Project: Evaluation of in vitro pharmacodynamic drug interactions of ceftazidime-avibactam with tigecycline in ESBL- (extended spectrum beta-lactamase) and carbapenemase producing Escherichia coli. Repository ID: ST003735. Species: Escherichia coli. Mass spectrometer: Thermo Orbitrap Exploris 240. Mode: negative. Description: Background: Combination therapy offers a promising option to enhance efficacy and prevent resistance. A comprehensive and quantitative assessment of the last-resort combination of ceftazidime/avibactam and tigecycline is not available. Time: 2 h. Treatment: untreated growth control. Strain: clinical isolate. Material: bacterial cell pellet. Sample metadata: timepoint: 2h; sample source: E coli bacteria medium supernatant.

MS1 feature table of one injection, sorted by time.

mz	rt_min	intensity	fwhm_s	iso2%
201.9814	11.52	1.6e5	7	-
347.0968	11.52	1.2e5	5	-
337.0632	11.52	1.2e5	4	-
341.0887	11.52	1.0e5	4	-
233.0657	11.52	1.0e5	7	-
147.0493	11.53	8.1e5	6	8
245.1143	11.53	2.9e5	9	-
173.0447	11.53	2.6e5	6	-
358.0540	11.53	1.3e5	4	-
102.0383	11.53	1.2e5	11	-
133.9919	11.53	8.1e4	23	-
61.0181	11.54	2.1e6	2	-
218.9423	11.54	1.3e5	9	-
475.2345	11.54	1.2e5	6	-
231.0235	11.55	1.6e5	5	-
236.0403	11.55	1.5e5	5	-
91.0554	11.56	1.0e5	6	-
61.0182	11.57	1.9e6	3	-
163.0402	11.57	3.2e5	6	-
310.0956	11.57	1.7e5	4	-
98.0248	11.57	1.3e5	14	-
305.0789	11.57	1.2e5	5	-
181.0508	11.57	1.2e5	6	-
136.8918	11.58	8.5e5	18	-
155.0018	11.58	5.2e5	11	-
132.9003	11.58	1.2e5	23	-
237.9529	11.58	1.2e5	21	-
61.0181	11.59	2.1e6	5	-
304.9791	11.59	1.2e5	24	-
180.9909	11.59	1.1e5	8	-
260.0076	11.59	9.5e4	11	-
271.0937	11.59	9.0e4	9	-
103.0038	11.59	8.6e4	24	-
236.9529	11.60	8.5e5	23	4
136.8920	11.60	7.8e5	3	-
132.0304	11.60	7.1e5	9	-
116.9286	11.60	6.7e5	17	-
165.0194	11.60	3.9e5	35	-
135.8949	11.60	3.0e5	22	-
176.8435	11.60	1.1e5	41	-
178.8432	11.60	9.2e4	31	-
295.0766	11.61	4.9e5	8	-
91.0505	11.61	2.2e5	9	-
235.9691	11.61	1.8e5	6	-
161.9138	11.61	9.7e4	15	-
291.0633	11.61	8.3e4	8	-
145.9827	11.61	7.9e4	6	-
119.0171	11.62	2.7e5	135	-
240.0288	11.62	1.0e5	15	-
137.8919	11.62	1.0e5	22	-
218.0469	11.62	8.6e4	11	-
311.0506	11.62	8.2e4	8	-
155.0019	11.63	5.6e5	5	-
195.9060	11.63	4.1e5	21	-
73.0296	11.64	4.2e5	3	-
221.0213	11.65	4.3e5	13	-
274.1046	11.65	1.3e5	9	-
136.8633	11.65	8.7e4	22	-
83.0251	11.66	4.1e5	9	-
251.9846	11.68	1.6e5	16	-
116.9286	11.69	8.0e5	3	-
179.0383	11.69	1.6e5	9	-
192.9115	11.69	1.4e5	25	-
156.9910	11.72	4.6e5	86	-
117.9288	11.72	9.5e4	25	-
231.0987	11.73	1.6e6	4	1
155.0019	11.73	5.5e5	7	-
243.0623	11.73	2.2e5	6	-
323.0287	11.74	1.3e6	6	2
357.0036	11.74	1.2e5	5	-
239.0674	11.75	1.7e5	6	-
279.0599	11.75	1.2e5	6	-
83.0251	11.77	4.4e5	21	-
179.0382	11.77	1.5e5	3	-
235.9537	11.77	1.2e5	20	-
91.0302	11.77	8.9e4	52	-
61.0182	11.78	1.9e6	3	-
158.9392	11.78	3.3e5	10	-
326.0917	11.78	1.1e5	9	-
106.0411	11.80	2.7e5	4	-
65.0146	11.80	1.9e5	118	-
188.0566	11.81	3.5e5	8	-
117.0194	11.82	1.1e6	3	-
172.9580	11.83	2.3e5	16	-
118.0227	11.85	2.0e5	2	-
61.0181	11.86	1.9e6	3	-
145.0507	11.89	1.2e5	9	-
221.0044	11.92	1.1e5	6	-
106.0412	11.93	1.6e5	6	-
155.0019	11.95	5.6e5	23	-
276.0523	11.96	8.7e4	9	-
316.9658	11.97	1.6e5	8	-
223.7985	11.97	1.1e5	78	-
61.0181	11.98	2.1e6	8	-
397.0367	11.98	1.3e5	6	-
99.0088	11.99	1.6e6	4	-
201.9970	11.99	1.4e6	7	-
199.0225	11.99	1.6e5	8	-
217.9447	11.99	1.3e5	8	-
216.9446	12.00	1.4e6	7	4
257.0279	12.00	1.3e6	6	-
273.0019	12.00	3.0e5	6	-
300.9918	12.00	2.1e5	7	-
413.0106	12.00	9.4e4	4	-
99.0087	12.01	1.3e6	3	-
146.9661	12.01	1.3e6	2	-
279.0098	12.01	2.2e5	7	-
171.0065	12.01	1.6e5	5	-
294.9837	12.01	1.2e5	8	-
199.0100	12.01	9.4e4	7	-
61.0181	12.02	2.1e6	9	-
401.0161	12.04	1.7e5	8	-
229.0119	12.05	3.5e5	6	-
134.8947	12.08	8.9e5	6	-
145.0143	12.09	4.1e5	5	-
101.0245	12.09	1.9e5	6	-
302.5336	12.10	1.4e5	5	-
606.0741	12.11	1.1e6	5	5
628.0558	12.11	2.0e5	6	-
116.9286	12.12	6.9e5	3	-
89.0245	12.12	4.1e5	15	-
278.0005	12.12	1.4e5	24	-
136.8633	12.13	1.1e5	9	-
61.0181	12.15	1.9e6	6	-
91.0302	12.16	8.3e4	5	-
127.0014	12.18	2.9e5	73	-
131.0351	12.18	2.1e5	13	-
179.0383	12.18	1.7e5	14	-
116.9286	12.19	6.6e5	4	-
306.0498	12.19	1.5e5	8	-
146.9661	12.20	1.7e6	21	-
243.0987	12.20	1.2e5	5	-
83.0251	12.21	4.3e5	12	-
106.0412	12.21	2.0e5	3	-
65.0146	12.21	1.9e5	18	-
119.9471	12.24	9.6e4	22	-
61.0182	12.26	1.8e6	3	-
116.9286	12.26	6.2e5	3	-
172.9580	12.26	3.0e5	23	-
61.0181	12.28	1.9e6	2	-
132.8680	12.30	5.0e5	18	-
106.0411	12.30	1.6e5	5	-
136.8921	12.31	1.8e5	2	-
232.9247	12.31	8.0e4	24	-
61.0181	12.33	1.9e6	5	-
116.9286	12.33	6.7e5	4	-
196.9944	12.33	1.4e5	23	-
136.8633	12.34	1.4e5	14	-
155.0019	12.35	6.0e5	19	-
210.9317	12.35	1.1e5	24	-
401.5288	12.35	9.1e4	8	-
221.8006	12.35	8.1e4	100	-
194.9059	12.36	1.9e6	4	-
132.8680	12.36	5.6e5	8	-
393.5420	12.36	2.5e5	8	-
562.0480	12.36	2.1e5	5	-
250.9816	12.36	1.6e5	24	-
134.8662	12.36	1.5e5	24	-
116.9286	12.37	7.3e5	4	-
766.1070	12.37	1.5e5	11	-
606.0741	12.37	1.1e5	4	-
383.5482	12.37	1.0e5	7	-
273.1205	12.38	1.0e6	5	-
255.1100	12.38	2.0e5	5	-
229.0830	12.38	1.2e5	6	-
286.9120	12.38	1.0e5	23	-
295.1024	12.38	9.9e4	5	-
208.9347	12.40	2.7e5	23	-
147.0300	12.41	5.1e5	8	-
73.0295	12.41	4.5e5	6	-
313.9311	12.41	1.4e5	23	-
134.8947	12.42	1.0e6	4	-
136.8918	12.42	3.4e5	9	-
179.0383	12.42	1.8e5	21	-
235.9537	12.42	1.4e5	23	-
96.9696	12.43	1.9e6	2	-
236.9529	12.43	9.0e5	24	-
116.9286	12.43	6.3e5	4	-
83.0251	12.43	4.4e5	15	-
106.0411	12.43	2.9e5	3	-
78.9591	12.43	2.7e5	3	-
272.8832	12.44	1.6e6	3	-
195.9059	12.44	1.3e6	3	3
192.9115	12.44	4.0e5	3	-
273.8831	12.44	3.1e5	3	-
350.8610	12.44	1.7e5	3	-
237.9530	12.44	1.3e5	14	-
274.8799	12.44	1.1e5	3	-
314.9304	12.44	9.7e4	44	-
270.8888	12.44	7.9e4	3	-
160.0252	12.44	7.8e4	3	-
61.0181	12.45	1.9e6	2	-
304.9791	12.45	1.1e5	5	-
290.0994	12.45	8.9e4	6	-
240.8428	12.45	8.8e4	4	-
73.0296	12.46	4.7e5	65	-
61.0181	12.48	2.0e6	2	-
174.9470	12.48	7.1e5	5	-
197.8951	12.49	1.3e6	10	1
292.9236	12.49	5.4e5	7	-
412.8827	12.49	2.8e5	9	-
178.9728	12.49	2.4e5	18	-
182.9970	12.49	1.9e5	20	-
278.9497	12.49	1.8e5	8	-
231.0623	12.49	1.1e5	6	-
384.9460	12.49	8.5e4	17	-
78.9591	12.50	1.7e6	11	-
178.8844	12.50	1.2e6	9	-
194.9007	12.50	6.2e5	8	-
231.0987	12.50	4.3e5	6	-
213.0882	12.50	2.1e5	5	-
296.8202	12.50	2.0e5	8	-
198.9180	12.50	1.5e5	14	-
184.9858	12.50	1.5e5	19	-
330.8796	12.50	1.5e5	10	-
179.8846	12.50	1.4e5	9	-
336.8877	12.50	1.1e5	15	-
354.8390	12.50	1.1e5	9	-
428.8566	12.50	1.1e5	9	-
91.0302	12.50	8.7e4	58	-
314.9056	12.51	4.2e5	11	-
334.8799	12.51	2.1e5	8	-
158.9256	12.51	1.2e5	8	-
329.0757	12.51	1.1e5	6	-
198.9834	12.51	1.0e5	18	-
229.0120	12.51	9.1e4	9	-
532.8411	12.52	9.5e4	9	-
61.0181	12.53	2.0e6	11	-
232.9025	12.53	1.3e5	13	-
196.8903	12.53	1.1e5	3	-
207.9922	12.53	1.0e5	11	-
174.9471	12.54	7.0e5	8	-
254.9134	12.54	5.6e5	12	-
216.9285	12.54	3.7e5	12	-
434.8646	12.54	1.3e5	12	-
236.9028	12.55	1.9e5	13	-
352.8616	12.56	1.1e5	12	-
450.8385	12.56	1.0e5	13	-
155.0019	12.57	5.0e5	3	-
152.9865	12.57	4.2e5	11	-
166.9753	12.57	1.4e5	6	-
314.8802	12.58	2.0e5	15	-
141.0171	12.60	2.3e6	3	-
234.9138	12.62	1.6e5	15	-
314.9305	12.64	9.7e4	53	-
272.8833	12.65	1.3e6	7	-
134.8948	12.65	7.0e5	7	-
350.8611	12.65	1.5e5	6	-
196.9049	12.65	1.0e5	7	-
116.9287	12.66	4.8e5	6	-
273.8832	12.66	2.1e5	17	-
62.7834	12.66	9.4e4	4	-
191.0199	12.67	1.4e6	17	-
252.9244	12.67	1.4e5	14	-
196.9024	12.67	1.3e5	15	-
268.9161	12.67	1.3e5	9	-
61.0181	12.68	2.1e6	4	-
352.8501	12.68	2.9e5	12	-
523.9991	12.68	8.3e4	7	-
274.8723	12.69	1.7e6	12	-
275.8722	12.69	2.6e5	12	-
565.0247	12.69	1.6e5	4	-
545.9809	12.70	9.2e4	9	-
136.8634	12.70	8.9e4	13	-
158.9393	12.71	3.3e5	48	-
685.0062	12.71	1.7e5	6	-
179.0383	12.71	1.6e5	4	-
643.0248	12.71	1.3e5	4	-
664.9730	12.71	1.2e5	4	-
62.7837	12.72	1.1e6	3	-
587.0296	12.72	5.1e5	5	5
603.0035	12.72	2.5e5	5	-
265.1480	12.72	1.1e5	9	-
272.8781	12.72	9.0e4	10	-
276.8699	12.72	8.8e4	11	-
706.9881	12.72	8.2e4	6	-
61.0181	12.73	2.1e6	3	-
448.0045	12.73	1.8e5	8	-
133.9919	12.73	1.6e5	22	-
106.0412	12.74	3.0e5	4	-
358.9482	12.74	1.1e5	4	-
192.0233	12.74	8.6e4	17	-
134.8948	12.75	8.5e5	6	-
618.0852	12.75	7.2e5	4	6
116.9286	12.75	6.0e5	4	-
133.0144	12.75	4.8e5	13	-
259.0225	12.75	3.3e5	6	-
168.9814	12.75	2.4e5	6	-
311.1688	12.75	8.8e4	18	-
459.6841	12.75	8.7e4	6	-
200.9864	12.75	8.5e4	7	-
195.9060	12.76	1.2e6	12	2
83.0251	12.76	5.1e5	16	-
192.9115	12.76	3.8e5	13	-
205.0354	12.76	1.4e5	16	-
217.0831	12.76	1.0e5	4	-
61.0182	12.77	1.9e6	2	-
154.9658	12.77	9.3e4	16	-
133.0144	12.78	5.9e5	14	-
116.9287	12.78	5.4e5	9	-
61.0181	12.79	1.9e6	2	-
322.0447	12.79	4.4e5	6	-
96.9697	12.83	1.5e6	16	-
61.0181	12.84	1.9e6	2	-
124.0197	12.84	1.6e5	12	-
366.9902	12.84	1.0e5	14	-
261.0382	12.85	2.9e5	6	-
219.0624	12.86	3.0e5	5	-
246.0276	12.86	2.0e5	12	-
233.0780	12.87	3.3e5	11	-
269.0128	12.87	2.2e5	15	-
284.9868	12.87	9.2e4	14	-
115.0038	12.92	1.2e6	3	-
349.5355	12.92	8.1e4	5	-
338.5445	12.93	1.1e6	6	-
678.0951	12.93	3.3e5	6	6
122.9800	12.93	1.0e5	26	-
155.0019	12.95	6.0e5	11	-
83.0251	12.95	4.7e5	10	-
259.0226	12.95	2.3e5	6	-
61.0182	12.96	1.9e6	9	-
187.0250	12.96	1.2e5	6	-
71.0139	12.97	7.4e5	5	-
119.0171	12.98	2.8e5	16	-
89.0245	13.00	4.2e5	51	-
106.0412	13.00	2.5e5	3	-
289.0332	13.01	2.2e5	6	-
61.0182	13.02	1.9e6	3	-
146.9661	13.03	4.0e5	13	-
116.9287	13.04	5.4e5	9	-
156.9911	13.04	3.8e5	8	-
155.0019	13.06	6.1e5	10	-
189.0519	13.06	4.1e5	3	-
235.9537	13.07	2.2e5	40	-
173.0093	13.10	8.1e5	6	-
189.0519	13.10	6.7e5	3	-
85.0296	13.10	1.4e5	8	-
232.9248	13.10	1.2e5	34	-
362.0514	13.10	1.1e5	6	-
286.9121	13.11	1.7e5	30	-
601.1623	13.11	9.2e4	5	-
639.1090	13.12	1.3e6	6	6
129.0195	13.12	3.1e5	7	-
116.9287	13.13	5.9e5	9	-
313.9312	13.13	2.6e5	39	-
278.0006	13.15	2.0e5	38	-
155.0019	13.16	6.4e5	6	-
242.1512	13.17	1.2e5	9	-
156.9910	13.18	3.9e5	6	-
83.0252	13.19	5.1e5	16	-
106.0412	13.19	2.3e5	7	-
65.0146	13.19	2.0e5	9	-
423.0305	13.20	1.3e5	20	-
424.9776	13.22	8.8e4	6	-
402.9955	13.23	7.5e5	7	3
61.0182	13.24	1.8e6	4	-
156.9911	13.26	3.9e5	4	-
65.0146	13.29	2.2e5	35	-
127.0014	13.30	2.2e5	14	-
156.9910	13.33	3.8e5	10	-
119.0171	13.33	2.3e5	11	-
89.0245	13.34	4.2e5	29	-
155.0019	13.35	6.1e5	4	-
132.8680	13.35	2.9e5	5	-
146.9661	13.36	5.6e5	11	-
480.9823	13.37	8.0e4	10	-
531.2422	13.41	3.0e5	7	4
189.0883	13.42	1.3e5	9	-
61.0181	13.45	1.9e6	4	-
96.9602	13.45	1.3e6	3	-
132.8680	13.45	2.8e5	9	-
155.0019	13.46	7.0e5	7	-
259.0225	13.46	5.4e5	6	-
134.8948	13.47	1.1e6	10	-
116.9287	13.47	8.4e5	21	-
191.0199	13.47	8.0e5	3	-
106.0412	13.47	2.9e5	3	-
241.0580	13.47	2.9e5	4	-
133.9919	13.47	1.4e5	11	-
315.9382	13.47	8.2e4	7	-
141.0171	13.48	2.0e6	7	-
195.9060	13.48	1.4e6	6	3
236.9529	13.48	1.1e6	13	2
192.9116	13.48	4.5e5	7	-
196.8951	13.48	1.7e5	4	-
237.9530	13.48	1.6e5	10	-
138.9708	13.48	1.4e5	6	-
364.0825	13.48	8.6e4	4	-
96.9602	13.49	2.3e6	6	-
156.9910	13.49	3.4e5	3	-
174.9376	13.49	1.8e5	3	-
273.8911	13.49	1.4e5	6	-
236.9881	13.49	1.4e5	4	-
205.0355	13.49	1.4e5	6	-
117.9288	13.49	9.3e4	62	-
252.9149	13.49	8.8e4	3	-
98.9560	13.49	8.4e4	5	-
265.1480	13.49	8.3e4	6	-
216.9096	13.49	8.1e4	6	-
133.0144	13.50	1.0e6	11	-
